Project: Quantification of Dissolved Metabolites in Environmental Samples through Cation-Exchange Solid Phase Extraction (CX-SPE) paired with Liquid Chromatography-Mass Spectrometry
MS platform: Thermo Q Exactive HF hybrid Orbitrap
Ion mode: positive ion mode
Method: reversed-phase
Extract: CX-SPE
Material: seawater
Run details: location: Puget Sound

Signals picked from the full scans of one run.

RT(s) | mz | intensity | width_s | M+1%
450 | 168.010 | 8.0e4 | 188 | -
450 | 161.096 | 7.6e4 | 8 | -
450 | 209.988 | 7.4e4 | 99 | -
451 | 94.546 | 1.2e5 | 47 | -
451 | 183.989 | 7.3e4 | 6 | -
451 | 196.885 | 6.7e4 | 4 | -
451 | 286.157 | 2.6e5 | 3 | -
451 | 173.096 | 1.5e5 | 4 | -
451 | 287.164 | 9.3e4 | 3 | -
451 | 378.170 | 6.7e4 | 11 | -
451 | 130.522 | 6.6e4 | 29 | -
452 | 181.090 | 1.5e5 | 37 | -
452 | 331.133 | 4.2e5 | 5 | 22
452 | 384.181 | 2.0e5 | 5 | -
452 | 264.160 | 1.2e5 | 4 | -
452 | 109.522 | 1.2e5 | 43 | -
452 | 130.534 | 1.1e5 | 56 | -
452 | 261.149 | 1.0e5 | 4 | -
452 | 109.023 | 3.0e5 | 212 | -
452 | 219.102 | 2.7e5 | 4 | -
452 | 334.180 | 8.6e4 | 6 | -
452 | 306.149 | 8.5e4 | 6 | -
452 | 169.563 | 6.6e4 | 3 | -
453 | 171.006 | 2.5e5 | 213 | -
453 | 190.123 | 1.7e5 | 3 | -
453 | 235.076 | 7.3e4 | 7 | -
453 | 103.032 | 2.1e5 | 139 | -
453 | 219.138 | 6.9e4 | 4 | -
453 | 124.544 | 3.2e5 | 74 | -
453 | 166.065 | 1.2e5 | 121 | -
453 | 257.117 | 7.6e4 | 6 | -
453 | 162.547 | 7.4e4 | 39 | -
453 | 243.159 | 1.1e5 | 3 | -
453 | 265.123 | 8.9e4 | 4 | -
454 | 101.980 | 6.6e4 | 7 | -
454 | 268.064 | 1.1e5 | 9 | -
454 | 199.076 | 7.3e4 | 4 | -
454 | 208.079 | 7.1e4 | 4 | -
454 | 253.086 | 2.5e5 | 3 | 15
454 | 177.128 | 1.9e5 | 3 | -
454 | 288.939 | 7.2e4 | 84 | -
455 | 108.081 | 6.8e4 | 91 | -
455 | 196.017 | 3.3e5 | 130 | -
455 | 172.170 | 1.0e5 | 4 | -
455 | 143.011 | 2.4e5 | 124 | -
456 | 225.095 | 2.4e5 | 3 | 13
456 | 102.041 | 8.2e4 | 5 | -
456 | 270.153 | 7.4e4 | 3 | -
456 | 123.046 | 2.1e5 | 72 | -
456 | 232.170 | 1.2e5 | 4 | -
456 | 109.042 | 6.8e4 | 53 | -
457 | 114.018 | 1.9e5 | 70 | -
457 | 241.086 | 9.1e4 | 5 | -
457 | 102.092 | 1.6e5 | 4 | -
457 | 225.030 | 1.4e5 | 134 | -
457 | 116.015 | 8.5e4 | 44 | -
457 | 217.123 | 8.3e4 | 10 | -
457 | 229.123 | 7.6e4 | 4 | -
458 | 102.028 | 7.4e4 | 4 | -
459 | 103.038 | 1.1e5 | 54 | -
459 | 233.154 | 7.0e4 | 4 | -
459 | 197.154 | 8.7e4 | 4 | -
459 | 141.014 | 7.9e4 | 89 | -
460 | 227.107 | 8.6e4 | 3 | -
460 | 271.133 | 8.5e4 | 4 | -
460 | 214.180 | 1.5e5 | 21 | -
460 | 280.134 | 1.3e5 | 3 | -
460 | 211.115 | 3.2e5 | 3 | -
460 | 253.041 | 1.3e5 | 2 | -
461 | 189.065 | 3.3e5 | 2 | -
461 | 197.046 | 2.0e5 | 5 | -
461 | 147.035 | 1.2e5 | 2 | -
461 | 282.020 | 1.1e5 | 7 | -
461 | 262.050 | 4.7e5 | 7 | -
461 | 189.562 | 2.8e5 | 6 | -
461 | 296.038 | 2.1e5 | 6 | -
461 | 314.090 | 1.3e5 | 5 | -
461 | 323.047 | 9.8e4 | 2 | -
461 | 91.030 | 9.6e4 | 14 | -
461 | 252.973 | 9.1e4 | 6 | -
461 | 216.160 | 8.7e4 | 3 | -
461 | 247.133 | 6.5e4 | 3 | -
461 | 267.099 | 4.6e5 | 5 | 40
461 | 237.001 | 2.8e5 | 6 | -
461 | 175.535 | 1.6e5 | 6 | -
461 | 303.076 | 1.5e5 | 6 | -
461 | 254.580 | 1.3e5 | 3 | -
461 | 341.017 | 1.2e5 | 6 | -
461 | 197.550 | 9.1e4 | 4 | -
461 | 320.052 | 8.3e4 | 2 | -
461 | 278.085 | 7.9e4 | 5 | -
461 | 185.559 | 7.3e4 | 4 | -
462 | 287.071 | 2.6e5 | 4 | -
462 | 345.086 | 2.5e5 | 4 | -
462 | 511.627 | 2.1e5 | 4 | -
462 | 210.572 | 1.8e5 | 7 | -
462 | 354.089 | 1.5e5 | 5 | -
462 | 369.621 | 1.5e5 | 4 | -
462 | 617.666 | 1.3e5 | 4 | 120
462 | 296.000 | 1.2e5 | 5 | -
462 | 506.111 | 1.2e5 | 5 | -
462 | 459.127 | 1.0e5 | 2 | -
462 | 528.142 | 9.5e4 | 2 | -
462 | 612.652 | 9.3e4 | 4 | -
462 | 356.059 | 8.0e4 | 2 | -
462 | 280.993 | 7.1e4 | 4 | -
462 | 380.631 | 4.6e5 | 3 | 37
462 | 489.147 | 3.6e5 | 3 | -
462 | 295.601 | 2.6e5 | 2 | -
462 | 201.043 | 1.8e5 | 5 | -
462 | 447.347 | 1.6e5 | 4 | -
462 | 286.614 | 1.5e5 | 4 | -
462 | 367.106 | 1.5e5 | 4 | -
462 | 397.086 | 1.3e5 | 5 | -
462 | 160.532 | 1.3e5 | 2 | -
462 | 91.055 | 1.2e5 | 5 | -
462 | 409.056 | 1.1e5 | 4 | -
462 | 218.090 | 9.7e4 | 4 | -
462 | 118.399 | 9.4e4 | 2 | -
462 | 215.980 | 8.5e4 | 2 | -
462 | 583.149 | 8.2e4 | 2 | -
462 | 556.096 | 7.8e4 | 5 | -
462 | 420.631 | 6.7e4 | 2 | -
462 | 259.148 | 4.7e5 | 7 | -
462 | 341.601 | 3.5e5 | 4 | 29
462 | 369.102 | 3.1e5 | 3 | -
462 | 455.130 | 2.4e5 | 3 | 56
462 | 372.101 | 2.4e5 | 4 | 61
462 | 276.588 | 2.3e5 | 5 | -
462 | 212.074 | 2.0e5 | 6 | -
462 | 217.562 | 1.8e5 | 3 | -
462 | 374.099 | 1.7e5 | 2 | -
462 | 367.607 | 1.6e5 | 2 | -
462 | 546.699 | 1.4e5 | 2 | -
462 | 271.097 | 1.3e5 | 3 | -
462 | 174.954 | 1.3e5 | 5 | -
462 | 303.589 | 1.2e5 | 3 | -
462 | 467.657 | 1.2e5 | 2 | -
462 | 255.076 | 1.1e5 | 4 | -
462 | 213.859 | 1.1e5 | 4 | -
462 | 341.109 | 1.0e5 | 3 | -
462 | 458.671 | 9.6e4 | 2 | -
462 | 192.057 | 8.6e4 | 6 | -
462 | 283.074 | 4.3e5 | 3 | 36
462 | 298.042 | 4.2e5 | 4 | -
462 | 281.078 | 3.9e5 | 3 | 19
462 | 501.096 | 3.8e5 | 4 | 26
462 | 348.610 | 2.7e5 | 2 | -
462 | 315.096 | 2.7e5 | 5 | -
462 | 213.281 | 2.6e5 | 4 | -
462 | 159.011 | 2.4e5 | 4 | -
462 | 252.046 | 2.3e5 | 4 | -
462 | 462.154 | 2.1e5 | 3 | 63
462 | 200.038 | 2.0e5 | 2 | -
462 | 373.100 | 2.0e5 | 4 | -
462 | 425.097 | 2.0e5 | 5 | -
462 | 560.674 | 1.7e5 | 2 | 52
462 | 237.075 | 1.7e5 | 4 | -
462 | 316.053 | 1.7e5 | 5 | -
462 | 91.042 | 1.5e5 | 3 | -
462 | 453.135 | 1.5e5 | 2 | -
462 | 341.615 | 1.5e5 | 2 | -
462 | 449.656 | 1.4e5 | 2 | -
462 | 526.145 | 1.4e5 | 4 | -
462 | 330.059 | 1.4e5 | 4 | -
462 | 195.550 | 1.4e5 | 5 | -
462 | 286.575 | 1.4e5 | 4 | -
462 | 450.141 | 1.3e5 | 3 | -
462 | 218.085 | 1.3e5 | 2 | -
462 | 287.573 | 1.3e5 | 4 | -
462 | 117.733 | 1.3e5 | 3 | -
462 | 118.399 | 1.2e5 | 2 | -
462 | 253.086 | 1.1e5 | 8 | -
462 | 293.168 | 8.9e4 | 5 | -
462 | 536.174 | 8.0e4 | 2 | -
463 | 255.116 | 4.1e5 | 3 | -
463 | 119.063 | 3.4e5 | 3 | -
463 | 453.628 | 3.2e5 | 3 | -
463 | 364.118 | 2.9e5 | 4 | -
463 | 255.102 | 2.7e5 | 2 | -
463 | 317.091 | 2.7e5 | 5 | -
463 | 487.152 | 2.6e5 | 3 | -
463 | 354.033 | 2.1e5 | 5 | -
463 | 331.616 | 2.0e5 | 3 | -
463 | 458.129 | 1.9e5 | 2 | -
463 | 343.091 | 1.9e5 | 4 | -
463 | 202.043 | 1.8e5 | 5 | -
463 | 288.071 | 1.8e5 | 4 | -
463 | 180.573 | 1.8e5 | 6 | -
463 | 384.040 | 1.8e5 | 5 | -
463 | 263.580 | 1.6e5 | 4 | -
463 | 261.563 | 1.5e5 | 5 | -
463 | 197.565 | 1.5e5 | 4 | -
463 | 556.683 | 1.4e5 | 2 | -
463 | 343.062 | 1.2e5 | 5 | -
463 | 159.024 | 1.2e5 | 3 | -
463 | 245.117 | 1.2e5 | 5 | -
463 | 117.058 | 9.0e4 | 2 | -
463 | 356.086 | 8.9e4 | 5 | -
463 | 334.180 | 8.0e4 | 5 | -
